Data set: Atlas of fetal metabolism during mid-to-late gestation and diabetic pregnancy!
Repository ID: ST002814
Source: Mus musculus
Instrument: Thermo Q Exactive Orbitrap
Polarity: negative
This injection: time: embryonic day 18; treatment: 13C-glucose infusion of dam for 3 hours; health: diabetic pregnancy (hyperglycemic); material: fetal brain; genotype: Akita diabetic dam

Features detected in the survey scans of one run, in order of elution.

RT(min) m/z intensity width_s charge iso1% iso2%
7.45 130.0757 2.1e5 22 - - -
7.45 185.0740 2.0e5 30 - - -
7.45 150.0765 1.8e5 25 - - -
7.45 349.0633 1.2e5 25 - - -
7.45 253.0001 1.1e5 36 - - -
7.45 125.0335 1.1e5 18 - - -
7.45 838.1272 1.1e5 16 - - -
7.45 73.5675 1.1e5 21 - - -
7.45 325.1228 9.7e4 15 - - -
7.45 319.0759 8.2e4 22 - - -
7.45 125.0159 7.9e4 19 - - -
7.45 236.0027 7.2e4 60 - - -
7.45 265.0181 6.0e4 24 - - -
7.45 130.0125 5.7e4 21 - - -
7.45 147.0855 5.4e4 16 - - -
7.45 298.1109 5.1e4 16 - - -
7.50 145.0657 2.2e5 21 - - -
7.50 167.0414 1.3e5 21 - - -
7.50 145.0484 1.3e5 33 - - -
7.50 238.0183 1.1e5 33 - - -
7.50 121.0388 9.6e4 30 - - -
7.50 321.1280 7.4e4 21 - - -
7.50 302.0973 7.2e4 45 - - -
7.50 201.0190 7.2e4 24 - - -
7.50 181.0607 7.0e4 39 - - -
7.50 366.0374 6.3e4 24 - - -
7.50 376.0982 5.2e4 18 - - -
7.50 73.5666 4.6e4 19 - - -
7.50 72.9913 4.6e4 65 - - -
7.50 111.0180 3.9e4 24 - - -
7.50 95.0231 3.6e4 15 - - -
7.55 365.1325 1.4e5 21 - - -
7.55 188.1017 1.4e5 21 - - -
7.55 378.0694 1.4e5 27 - - -
7.55 145.0708 7.0e4 21 - - -
7.55 163.0590 5.3e4 24 - - -
7.55 163.0230 3.7e4 26 - - -
7.61 471.1013 1.6e5 21 - - -
7.61 145.0486 1.1e5 33 - - -
7.61 221.0748 9.5e4 18 - - -
7.61 83.0120 9.3e4 45 - - -
7.61 220.0715 8.3e4 15 - - -
7.61 219.0682 7.6e4 18 - - -
7.61 193.0214 6.4e4 18 - - -
7.61 306.0398 5.0e4 18 - - -
7.61 196.0266 4.5e4 21 - - -
7.61 123.9001 4.4e4 23 - - -
7.61 556.1011 4.3e4 15 - - -
7.61 417.0915 3.9e4 21 - - -
7.66 382.5474 2.2e5 18 - - -
7.66 482.1049 2.0e5 18 1 30 -
7.66 218.0650 1.8e5 21 - - -
7.66 766.1020 1.5e5 18 - - -
7.66 306.0142 1.4e5 20 - - -
7.66 481.0965 8.5e4 11 - - -
7.66 411.0717 8.4e4 21 - - -
7.66 468.1085 7.1e4 15 - - -
7.66 306.0978 5.5e4 18 - - -
7.66 130.9978 4.5e4 21 - - -
7.70 264.1070 1.7e5 20 - - -
7.70 613.1556 1.7e5 14 1 60 -
7.70 306.0926 1.6e5 20 - - -
7.70 339.0823 1.6e5 21 - - -
7.70 306.0887 1.4e5 23 - - -
7.70 462.0889 1.4e5 15 - - -
7.70 393.0454 1.1e5 24 - - -
7.70 444.1687 1.0e5 20 - - -
7.70 135.5387 7.7e4 14 - - -
7.70 153.5306 6.0e4 26 - - -
7.70 76.5187 5.5e4 20 - - -
7.70 306.1119 4.0e4 12 - - -
7.70 324.0915 3.3e4 15 - - -
7.75 281.0430 2.0e5 17 - - -
7.75 324.0821 1.9e5 17 - - -
7.75 307.1123 1.6e5 23 - - -
7.75 339.0608 1.5e5 17 - - -
7.75 272.0869 1.5e5 20 - - -
7.75 323.0785 1.5e5 17 - - -
7.75 353.0701 1.2e5 18 - - -
7.75 168.0224 1.2e5 26 - - -
7.75 328.0559 1.1e5 18 - - -
7.75 328.1255 1.1e5 23 - - -
7.75 341.1061 1.1e5 20 - - -
7.75 593.1393 1.1e5 14 1 45 -
7.75 294.0740 9.3e4 26 - - -
7.75 148.0438 8.8e4 9 - - -
7.75 263.0073 8.4e4 20 - - -
7.75 225.0973 7.4e4 20 - - -
7.75 325.0856 7.3e4 14 - - -
7.75 129.5388 5.7e4 20 - - -
7.75 358.0884 5.7e4 23 - - -
7.75 276.1082 4.8e4 20 - - -
7.75 355.0764 4.6e4 14 - - -
7.80 105.0640 2.1e5 12 - - -
7.80 313.1260 2.1e5 23 - - -
7.80 340.0765 1.5e5 17 - - -
7.80 191.0646 1.0e5 20 - - -
7.80 99.0431 9.3e4 23 - - -
7.80 96.9562 8.7e4 11 - - -
7.80 96.9767 8.3e4 14 - - -
